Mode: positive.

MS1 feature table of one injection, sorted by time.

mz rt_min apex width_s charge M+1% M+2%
308.093 0.38 1.9e4 2 1 10 -
689.216 0.38 1.8e4 2 - - -
563.021 0.38 1.2e4 2 - - -
228.978 0.38 1.2e4 2 - - -
329.195 0.38 6.5e3 2 - - -
70.064 0.38 5.7e3 2 - - -
318.194 0.38 5.6e3 2 - - -
488.263 0.38 4.9e3 2 - - -
422.107 0.38 3.9e3 2 - - -
214.551 0.38 3.7e3 1 - - -
348.071 0.39 2.1e4 3 - - -
186.108 0.39 2.1e4 2 - - -
263.088 0.39 1.6e4 1 - - -
369.251 0.39 1.5e4 2 1 21 -
374.217 0.39 1.3e4 2 - - -
371.113 0.39 1.2e4 1 - - -
274.093 0.39 1.1e4 3 - - -
362.018 0.39 1.1e4 1 - - -
517.268 0.39 1.1e4 2 - - -
231.098 0.39 1.0e4 1 - - -
360.226 0.39 8.8e3 2 - - -
260.053 0.39 8.5e3 3 - - -
431.242 0.39 6.5e3 2 - - -
217.119 0.39 6.4e3 2 - - -
363.188 0.39 5.8e3 1 - - -
330.066 0.39 5.5e3 1 - - -
388.229 0.39 5.1e3 2 - - -
333.140 0.39 4.9e3 2 - - -
345.214 0.39 4.3e3 2 - - -
867.242 0.39 4.2e3 1 - - -
373.221 0.39 4.0e3 2 - - -
484.121 0.39 3.9e3 1 - - -
227.066 0.39 3.7e3 3 - - -
331.208 0.39 3.6e3 2 - - -
188.127 0.40 2.3e4 1 - - -
176.038 0.40 2.2e4 2 - - -
194.047 0.40 2.1e4 2 1 6 -
139.086 0.40 1.6e4 2 - - -
172.133 0.40 1.6e4 1 - - -
441.114 0.40 1.6e4 2 1 20 18
112.050 0.40 1.4e4 2 - - -
136.061 0.40 1.3e4 2 - - -
327.070 0.40 1.3e4 2 - - -
187.109 0.40 1.3e4 2 - - -
125.068 0.40 1.3e4 2 - - -
282.119 0.40 1.0e4 2 - - -
238.039 0.40 9.6e3 2 - - -
499.120 0.40 9.4e3 2 - - -
361.184 0.40 7.7e3 1 - - -
272.173 0.40 7.5e3 2 - - -
170.073 0.40 7.5e3 1 - - -
346.040 0.40 7.4e3 2 - - -
152.056 0.40 6.9e3 2 - - -
233.024 0.40 6.7e3 6 - - -
334.124 0.40 5.7e3 2 - - -
479.069 0.40 5.3e3 2 - - -
306.132 0.40 4.8e3 1 - - -
332.886 0.40 4.7e3 2 - - -
150.075 0.40 3.8e3 1 - - -
173.091 0.40 1.2e4 2 - - -
405.208 0.40 1.0e4 2 - - -
275.936 0.40 9.0e3 3 - - -
385.129 0.40 6.8e3 2 - - -
192.160 0.40 6.8e3 2 - - -
234.908 0.40 6.6e3 6 - - -
204.380 0.41 2.0e4 1 - - -
192.032 0.41 4.7e3 2 - - -
283.985 0.41 4.6e3 3 - - -
193.930 0.41 1.1e4 9 1 11 -
161.979 0.41 1.0e4 8 1 15 -
254.011 0.41 5.2e3 2 - - -
207.985 0.41 4.5e3 10 1 21 -
613.164 0.41 3.6e3 3 1 32 -
265.023 0.42 9.9e3 7 - - -
279.096 0.42 6.4e3 3 - - -
147.112 0.42 4.1e3 8 - - -
136.930 0.43 2.9e4 9 - - -
296.066 0.43 8.6e3 4 1 10 -
292.200 0.43 4.1e3 3 1 19 -
316.996 0.44 7.6e3 8 - - -
204.996 0.44 7.0e3 8 - - -
130.525 0.44 4.0e3 9 - - -
195.968 0.46 2.1e4 9 - - -
179.990 0.46 4.9e3 9 - - -
646.046 0.46 3.8e3 6 - - -
223.965 0.47 4.9e3 6 - - -
270.952 0.47 1.2e4 6 - - -
172.976 0.47 6.8e3 6 - - -
218.983 0.48 1.4e4 8 - - -
232.013 0.48 5.3e3 3 - - -
236.995 0.48 3.6e3 4 - - -
236.073 0.50 1.2e4 7 - - -
123.039 0.50 4.3e3 6 - - -
160.986 0.50 3.8e3 5 - - -
112.005 0.50 3.8e3 6 - - -
156.040 0.51 7.7e3 3 - - -
176.037 0.51 7.6e3 2 - - -
110.008 0.52 1.9e4 7 - - -
128.950 0.52 1.5e4 8 - - -
159.968 0.52 5.9e3 5 - - -
141.000 0.52 1.9e4 3 - - -
273.957 0.52 1.6e4 2 - - -
77.038 0.52 1.4e4 1 - - -
131.085 0.52 1.3e4 2 - - -
88.021 0.52 1.2e4 1 - - -
280.095 0.52 6.7e3 3 - - -
167.012 0.52 4.6e3 8 - - -
376.937 0.52 3.7e3 1 - - -
154.991 0.53 4.8e3 6 - - -
160.134 0.53 2.1e4 3 1 10 -
202.038 0.53 1.2e4 2 - - -
125.070 0.53 6.5e3 4 - - -
254.004 0.54 4.8e3 3 - - -
434.117 0.54 4.0e3 2 - - -
334.120 0.54 4.0e3 3 - - -
181.008 0.54 3.7e3 2 - - -
196.986 0.54 1.7e4 2 - - -
186.112 0.54 1.4e4 2 - - -
263.005 0.54 1.1e4 2 - - -
192.009 0.54 9.6e3 1 - - -
172.132 0.54 8.1e3 1 - - -
331.045 0.54 7.8e3 1 - - -
210.019 0.54 7.4e3 1 - - -
392.129 0.54 6.5e3 2 1 17 -
346.036 0.54 5.2e3 2 - - -
189.123 0.54 5.1e3 1 - - -
362.011 0.54 4.2e3 2 - - -
304.160 0.54 4.1e3 2 - - -
96.007 0.54 3.9e3 1 - - -
515.146 0.54 3.8e3 2 - - -
112.050 0.55 2.1e4 2 - - -
327.063 0.55 1.4e4 3 - - -
324.059 0.55 1.1e4 2 - - -
368.989 0.55 9.1e3 2 - - -
192.159 0.55 5.2e3 2 - - -
499.116 0.55 4.2e3 4 - - -
128.986 0.55 2.4e4 2 - - -
309.049 0.55 2.3e4 3 1 9 -
119.017 0.55 2.0e4 2 - - -
139.086 0.55 1.5e4 1 - - -
173.011 0.55 1.1e4 2 - - -
155.029 0.55 8.5e3 1 - - -
316.989 0.55 8.1e3 3 - - -
293.070 0.55 5.5e3 2 - - -
210.983 0.55 4.9e3 3 - - -
180.543 0.55 4.4e3 3 - - -
161.011 0.55 3.8e3 3 - - -
252.988 0.55 3.7e3 2 - - -
170.012 0.56 2.9e4 3 1 4 -
136.023 0.56 2.3e4 3 - - -
154.034 0.56 9.1e3 3 - - -
185.028 0.56 4.9e3 2 - - -
146.996 0.56 4.5e3 3 - - -
145.049 0.56 9.7e3 2 - - -
204.380 0.56 9.1e3 2 - - -
297.014 0.56 5.8e3 2 - - -
191.981 0.56 4.7e3 3 - - -
365.005 0.56 4.1e3 2 - - -
232.116 0.56 3.8e3 3 - - -
172.043 0.56 3.6e3 2 - - -
188.022 0.57 2.4e4 3 - - -
346.997 0.57 1.9e4 3 - - -
441.108 0.57 1.6e4 2 1 19 10
393.002 0.57 7.0e3 3 1 14 -
377.025 0.57 5.3e3 3 - - -
183.006 0.57 4.3e3 3 2 13 -
174.002 0.57 4.1e3 3 - - -
144.101 0.57 3.9e3 3 - - -
302.969 0.57 7.1e3 5 - - -
96.044 0.57 6.0e3 2 - - -
158.504 0.57 4.4e3 3 - - -
406.141 0.57 3.9e3 3 - - -
308.087 0.58 7.1e3 5 - - -
249.046 0.58 7.0e3 4 1 23 -
337.054 0.58 5.3e3 2 - - -
87.025 0.58 4.7e3 2 - - -
324.043 0.59 2.3e4 2 1 13 -
439.006 0.59 4.4e3 3 - - -
283.031 0.59 4.7e3 3 - - -
313.055 0.59 3.7e3 3 - - -
120.019 0.60 1.2e4 3 - - -
160.027 0.60 1.0e4 3 - - -
216.017 0.60 5.5e3 3 - - -
300.010 0.60 5.1e3 2 - - -
317.536 0.60 4.3e3 2 - - -
177.024 0.60 4.1e3 5 - - -
290.978 0.60 3.8e3 2 - - -
374.025 0.60 3.1e4 2 1 17 -
409.002 0.60 2.9e4 2 1 12 -
272.967 0.60 2.8e4 3 - - -
205.021 0.60 2.8e4 3 - - -
295.061 0.60 1.6e4 2 - - -
156.020 0.60 1.6e4 3 2 15 -
247.138 0.60 1.4e4 3 - - -
288.029 0.60 1.1e4 2 - - -
401.060 0.60 1.0e4 3 1 16 -
138.671 0.60 1.0e4 2 - - -
236.970 0.60 1.0e4 2 - - -
224.039 0.60 8.5e3 1 - - -
358.043 0.60 8.5e3 2 - - -
